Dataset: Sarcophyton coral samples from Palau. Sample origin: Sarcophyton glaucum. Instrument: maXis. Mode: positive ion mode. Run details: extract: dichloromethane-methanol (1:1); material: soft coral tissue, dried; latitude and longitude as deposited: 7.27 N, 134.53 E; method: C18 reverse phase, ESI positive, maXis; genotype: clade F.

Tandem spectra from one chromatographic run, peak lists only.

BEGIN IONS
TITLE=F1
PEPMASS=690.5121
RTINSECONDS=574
152.0442 10
275.1844 12
374.2953 120
375.2981 34
376.3088 14
438.2957 299
439.2994 80
440.2958 19
555.4726 8
610.5170 7
626.5125 261
627.5154 125
628.5218 24
675.4885 6
687.4835 17
688.4411 11
688.4811 10
690.5115 999
END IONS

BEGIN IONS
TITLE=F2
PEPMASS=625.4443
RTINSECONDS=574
351.9520 21
355.1784 28
369.1956 818
370.1992 180
371.2059 39
393.9641 22
413.9704 22
455.9815 26
475.9904 31
477.9848 51
540.0049 124
541.0081 22
558.0161 40
569.4181 33
622.0291 999
623.0325 224
623.4301 57
625.4440 557
END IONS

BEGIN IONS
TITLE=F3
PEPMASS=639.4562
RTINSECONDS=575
262.2383 309
280.2516 129
323.1890 67
325.2029 64
353.1992 398
354.2056 120
355.1812 131
383.2128 407
384.2164 114
385.1911 106
385.2261 97
500.4792 537
501.4808 62
518.4907 481
579.4376 102
581.4517 83
637.4385 200
639.4528 999
END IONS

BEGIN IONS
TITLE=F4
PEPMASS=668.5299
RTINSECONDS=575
90.0043 32
108.0173 210
334.3018 75
352.3124 999
353.3159 269
354.3179 32
398.3012 44
416.3134 369
417.3170 110
418.3162 28
END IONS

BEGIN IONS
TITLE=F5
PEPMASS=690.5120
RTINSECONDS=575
152.0438 14
275.1852 13
374.2954 172
375.2988 45
376.3091 20
438.2963 377
439.2991 102
440.2970 27
555.4736 11
610.5165 9
626.5118 303
627.5163 137
628.5183 31
675.4870 9
687.4831 8
690.5119 999
END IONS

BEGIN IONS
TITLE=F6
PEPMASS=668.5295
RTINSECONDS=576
90.0044 37
108.0174 213
334.3009 70
335.3034 21
352.3119 999
353.3155 244
354.3181 29
398.3016 47
416.3126 351
417.3168 85
418.3134 24
END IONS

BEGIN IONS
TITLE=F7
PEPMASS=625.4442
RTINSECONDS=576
325.2025 34
351.1848 27
369.1956 812
370.1990 170
371.2035 33
393.9637 29
413.9710 20
455.9832 26
475.9914 31
477.9850 46
540.0034 122
541.0064 23
558.0145 31
622.0286 999
623.0328 240
623.4284 51
625.4451 264
END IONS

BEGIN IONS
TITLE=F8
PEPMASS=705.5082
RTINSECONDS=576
347.2464 12
355.1749 8
395.2167 12
400.3410 9
447.2436 10
448.2477 9
449.2607 385
450.2650 140
451.2695 31
555.4392 10
569.4537 43
570.4489 9
639.4368 10
643.4847 11
702.4980 45
703.5021 115
703.6225 8
705.5087 999
END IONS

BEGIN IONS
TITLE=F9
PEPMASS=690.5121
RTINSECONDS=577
152.0442 18
357.2298 22
374.2948 213
375.2991 56
376.3083 28
385.2267 25
438.2965 423
439.2993 117
440.2965 33
451.2776 79
452.2816 17
626.5126 319
627.5155 143
628.5189 29
630.5453 26
687.4849 46
688.4905 44
690.5117 999
END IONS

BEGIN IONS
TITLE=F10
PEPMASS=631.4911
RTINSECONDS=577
237.0937 31
307.1911 6
325.2029 106
326.2062 23
327.2186 22
373.2228 13
375.2100 6
375.2430 12
569.4302 5
571.4697 174
572.4728 62
573.4708 15
615.4601 6
628.4630 24
628.6151 6
629.4635 113
631.4907 999
END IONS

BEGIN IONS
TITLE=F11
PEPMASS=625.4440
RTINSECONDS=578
325.2039 36
351.1852 38
369.1955 999
370.1993 241
371.2052 43
477.9858 40
540.0044 84
558.0154 30
622.0287 661
623.0325 156
623.4291 50
625.4444 465
END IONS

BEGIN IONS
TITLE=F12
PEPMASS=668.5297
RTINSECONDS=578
108.0171 202
137.0337 118
147.9880 155
175.0532 56
334.3010 92
352.3125 999
353.3159 211
398.3022 79
399.2064 83
416.3129 346
417.3183 66
540.4729 110
541.4792 67
558.4849 132
607.4271 66
609.4345 74
665.4952 181
666.4976 170
END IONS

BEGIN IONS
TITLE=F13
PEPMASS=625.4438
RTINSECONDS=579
351.1838 44
369.1958 999
370.1992 251
371.2045 38
477.9851 25
540.0034 59
622.0287 437
623.0322 113
623.4299 37
625.4436 414
END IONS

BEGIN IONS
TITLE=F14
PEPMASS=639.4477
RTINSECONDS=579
262.2383 100
280.2497 32
323.1918 29
353.2000 378
354.2043 92
357.1947 26
383.2124 71
383.2463 31
385.2294 36
500.4796 144
518.4897 158
579.4390 72
580.4395 27
581.4517 63
582.4573 26
583.4305 29
637.4416 98
639.4490 999
END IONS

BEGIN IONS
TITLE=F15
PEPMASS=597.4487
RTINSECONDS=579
285.2053 12
323.1910 11
337.1661 11
338.1693 11
339.1826 110
340.1852 24
341.1986 165
342.2029 36
343.2149 97
344.2156 15
345.2310 77
346.2341 21
537.4250 106
538.4287 39
579.4292 9
594.4241 21
595.4323 177
597.4481 999
END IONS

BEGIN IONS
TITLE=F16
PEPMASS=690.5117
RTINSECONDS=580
374.2951 272
375.2986 40
431.2348 31
437.2175 58
438.2968 378
439.2141 26
439.2982 114
624.5009 35
625.4956 27
626.5121 225
627.5214 70
628.5294 79
629.4719 24
630.5468 131
631.5443 40
687.4808 178
688.4874 144
690.5120 999
END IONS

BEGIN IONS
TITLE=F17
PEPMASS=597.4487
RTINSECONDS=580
285.2061 16
337.1667 6
339.1828 48
340.1860 10
341.1987 128
342.2018 31
343.2148 56
344.2194 9
345.2303 86
346.2358 19
537.4265 115
538.4298 44
539.4319 10
553.4572 5
579.4352 7
594.4223 12
595.4330 86
597.4483 999
END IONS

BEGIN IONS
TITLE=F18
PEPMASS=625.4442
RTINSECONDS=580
339.1837 137
340.1866 25
351.1825 26
369.1956 550
370.1990 126
371.2097 38
393.9633 32
415.9675 21
455.9843 26
475.9900 23
477.9858 56
540.0035 147
541.0048 31
558.0157 42
622.0297 999
623.0325 231
623.4296 72
625.4445 437
END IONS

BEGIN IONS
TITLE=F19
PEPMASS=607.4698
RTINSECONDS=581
109.0699 17
133.0746 17
147.0910 16
301.2012 20
303.2182 131
304.2220 16
328.2207 17
351.1832 56
351.2417 21
352.1866 16
353.1989 51
355.1790 57
355.2130 33
373.1929 16
593.4156 18
604.4590 64
605.4596 110
607.4706 999
END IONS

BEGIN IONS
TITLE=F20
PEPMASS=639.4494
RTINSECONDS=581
262.2384 84
280.2527 29
322.2982 29
323.1886 39
325.2025 29
353.1997 337
354.2027 78
355.1812 35
383.2113 73
383.2452 42
385.2272 87
500.4792 118
518.4914 113
579.4360 120
581.4512 110
582.4565 32
637.4385 67
639.4554 999
END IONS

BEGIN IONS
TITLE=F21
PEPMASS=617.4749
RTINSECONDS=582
299.1851 11
301.2025 81
302.2056 18
319.2153 9
359.2115 34
360.2149 9
361.2263 274
362.2301 62
363.2334 10
477.9878 9
540.0043 23
555.4379 12
557.4526 150
558.4562 61
559.4622 12
614.4473 16
615.4596 125
617.4752 999
END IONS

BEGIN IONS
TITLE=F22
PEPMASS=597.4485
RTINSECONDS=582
145.0777 8
165.0689 7
339.1833 50
340.1878 12
341.1990 339
342.2035 63
343.2147 113
344.2191 19
345.2298 27
346.2330 7
537.4251 32
538.4308 10
553.4614 10
579.4368 10
581.4500 8
594.4230 12
595.4331 145
597.4480 999
END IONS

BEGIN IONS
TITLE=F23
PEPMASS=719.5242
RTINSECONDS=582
184.0522 143
336.3170 45
377.2007 26
400.3186 32
449.2610 78
450.2671 26
451.2769 229
452.2797 73
463.2450 25
465.2573 332
466.2594 90
467.2684 22
573.4465 22
617.4543 19
645.4450 26
716.5280 78
717.5093 481
719.5239 999
END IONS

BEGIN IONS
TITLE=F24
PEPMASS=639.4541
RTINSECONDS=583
147.0915 30
262.2388 70
322.3001 76
323.1889 138
353.1992 235
354.2042 72
383.2120 107
383.2420 56
384.2478 39
385.2259 111
500.4797 118
518.4910 105
579.4371 279
580.4393 112
581.4534 86
582.4532 35
637.4396 112
639.4556 999
END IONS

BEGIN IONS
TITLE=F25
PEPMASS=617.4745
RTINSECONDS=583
301.2024 100
302.2055 24
359.2116 67
360.2134 15
361.2265 313
362.2292 80
475.9873 17
477.9831 18
540.0051 44
555.4384 16
557.4528 226
558.0130 16
558.4565 86
559.4597 19
614.4493 37
614.5414 16
615.4592 216
617.4748 999
END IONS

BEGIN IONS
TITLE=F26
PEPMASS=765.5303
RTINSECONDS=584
184.0526 26
301.2005 9
353.2003 62
354.2034 14
361.2269 21
433.2638 23
434.2687 8
449.2608 42
509.2845 65
510.2886 20
511.3193 20
512.3167 8
705.5079 109
706.5123 58
707.5064 22
763.5023 59
763.5305 69
765.5303 999
END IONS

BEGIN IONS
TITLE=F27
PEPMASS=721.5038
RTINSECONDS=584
108.0174 14
135.0902 13
175.0538 14
184.0527 59
336.3181 30
411.2083 13
451.2819 27
463.2418 46
465.2571 200
466.2586 61
467.2678 28
569.4516 30
570.4525 13
571.4661 37
659.4756 11
718.5089 45
719.5145 156
721.5043 999
END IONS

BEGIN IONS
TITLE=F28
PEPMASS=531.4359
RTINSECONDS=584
119.0561 28
121.0718 35
133.0753 37
145.0747 40
147.0936 42
161.1079 32
273.1679 41
275.1499 75
277.1648 203
303.2179 95
304.2193 32
471.3760 30
473.3912 340
474.3961 57
513.3696 28
528.4061 40
529.4193 295
531.4354 999
END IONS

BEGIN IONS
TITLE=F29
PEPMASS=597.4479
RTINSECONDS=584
159.0946 19
173.1099 19
325.2046 18
339.1832 161
340.1863 41
341.1990 395
342.2037 104
343.2142 295
344.2193 43
345.2314 33
348.2746 19
369.1974 63
371.2101 22
537.4211 22
581.4482 27
594.4075 44
595.4327 502
597.4482 999
END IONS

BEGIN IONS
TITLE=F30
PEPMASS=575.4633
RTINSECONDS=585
133.0736 16
135.0899 11
141.0264 38
147.0908 12
266.2713 15
317.1611 64
317.1969 85
318.2004 17
319.2132 160
320.2180 32
323.1877 156
324.1918 33
325.2036 50
457.3980 40
555.4339 15
572.4345 43
573.4465 311
575.4631 999
END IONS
